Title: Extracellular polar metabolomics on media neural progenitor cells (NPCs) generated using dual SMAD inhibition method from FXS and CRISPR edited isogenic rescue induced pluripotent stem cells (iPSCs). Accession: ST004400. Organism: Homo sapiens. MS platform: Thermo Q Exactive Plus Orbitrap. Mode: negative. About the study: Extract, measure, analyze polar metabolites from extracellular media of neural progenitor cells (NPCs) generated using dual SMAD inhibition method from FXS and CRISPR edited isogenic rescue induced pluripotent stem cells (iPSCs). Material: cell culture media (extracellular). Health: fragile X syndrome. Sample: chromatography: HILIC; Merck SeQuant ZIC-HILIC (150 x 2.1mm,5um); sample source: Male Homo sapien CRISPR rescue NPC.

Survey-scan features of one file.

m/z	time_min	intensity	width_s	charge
94.979	4.78	1.0e7	6	-
118.040	4.78	1.7e6	27	-
121.051	4.78	1.6e6	40	-
91.029	4.78	1.5e6	24	-
131.034	4.78	1.4e6	24	-
111.019	4.78	9.2e5	26	-
125.023	4.80	1.3e6	47	-
147.044	4.83	1.3e6	16	-
164.071	4.85	3.0e7	14	1
94.979	4.85	9.7e6	4	-
338.037	4.85	2.0e6	17	1
237.124	4.90	1.0e6	143	-
89.023	4.92	3.4e6	40	-
94.979	4.97	1.2e7	10	-
267.066	4.99	8.2e5	21	-
134.046	5.06	6.2e6	90	-
172.957	5.06	6.0e6	21	-
232.924	5.06	1.3e6	39	-
94.979	5.09	1.2e7	4	-
154.946	5.09	2.5e6	11	-
89.023	5.11	1.3e8	7	-
156.963	5.11	2.5e6	11	1
118.040	5.14	1.2e6	20	-
251.071	5.16	1.9e6	11	1
107.035	5.21	5.8e6	17	-
187.041	5.21	4.2e6	13	1
132.056	5.21	2.6e6	13	-
186.045	5.21	1.0e6	11	-
121.051	5.21	9.9e5	17	-
131.035	5.23	1.1e6	13	-
87.007	5.23	1.1e6	24	-
133.051	5.23	8.2e5	14	-
89.023	5.26	1.5e8	9	1
83.024	5.26	2.5e6	13	1
125.023	5.26	1.2e6	9	-
126.935	5.28	2.3e6	10	-
146.965	5.28	1.1e6	9	-
82.945	5.30	9.7e5	45	-
130.086	5.33	3.2e7	16	1
106.040	5.33	1.2e7	19	-
109.039	5.33	2.6e6	19	-
91.029	5.33	1.3e6	26	-
82.028	5.33	1.1e6	10	-
148.051	5.33	1.0e6	19	-
92.024	5.33	1.0e6	17	-
133.051	5.33	8.6e5	4	-
209.948	5.35	3.9e6	6	1
128.034	5.35	1.6e6	312	-
411.057	5.35	1.0e6	7	1
89.023	5.37	7.3e7	6	1
126.935	5.40	2.4e6	27	-
131.034	5.44	1.5e6	11	-
259.073	5.47	1.2e6	12	-
237.129	5.47	1.0e6	4	-
106.040	5.49	3.5e7	6	1
107.035	5.49	1.6e7	4	-
145.051	5.49	8.0e6	6	-
83.024	5.49	7.8e6	6	-
109.039	5.49	7.0e6	6	-
91.029	5.49	4.2e6	6	-
131.035	5.49	3.8e6	4	-
92.024	5.49	3.2e6	6	-
82.028	5.49	2.9e6	6	-
120.055	5.49	2.8e6	4	-
118.040	5.49	2.7e6	6	-
148.051	5.49	2.7e6	6	-
157.051	5.49	2.6e6	6	-
134.035	5.49	2.6e6	6	-
121.051	5.49	2.6e6	6	-
122.035	5.49	2.5e6	6	-
171.067	5.49	2.4e6	6	-
133.051	5.49	2.1e6	6	-
75.007	5.49	2.1e6	17	-
130.040	5.49	2.1e6	4	-
150.066	5.49	2.1e6	6	-
105.045	5.49	2.0e6	6	-
163.062	5.49	2.0e6	6	-
136.050	5.49	1.9e6	6	-
123.055	5.49	1.9e6	6	-
159.067	5.49	1.8e6	4	-
81.044	5.49	1.7e6	6	-
147.066	5.49	1.7e6	4	-
124.050	5.49	1.5e6	7	-
108.019	5.49	1.4e6	4	-
175.062	5.49	1.4e6	6	-
93.008	5.49	1.3e6	4	-
162.066	5.49	1.3e6	4	-
144.056	5.49	1.1e6	4	-
198.078	5.49	1.1e6	6	-
172.062	5.49	1.0e6	4	-
149.046	5.49	1.0e6	4	-
173.046	5.49	9.3e5	4	-
177.077	5.49	9.1e5	4	-
95.024	5.49	8.7e5	4	-
187.062	5.49	8.5e5	4	-
74.023	5.49	8.4e5	109	-
116.024	5.49	8.3e5	4	-
146.035	5.49	8.2e5	4	-
87.007	5.49	8.1e5	23	-
129.037	5.49	8.0e5	6	-
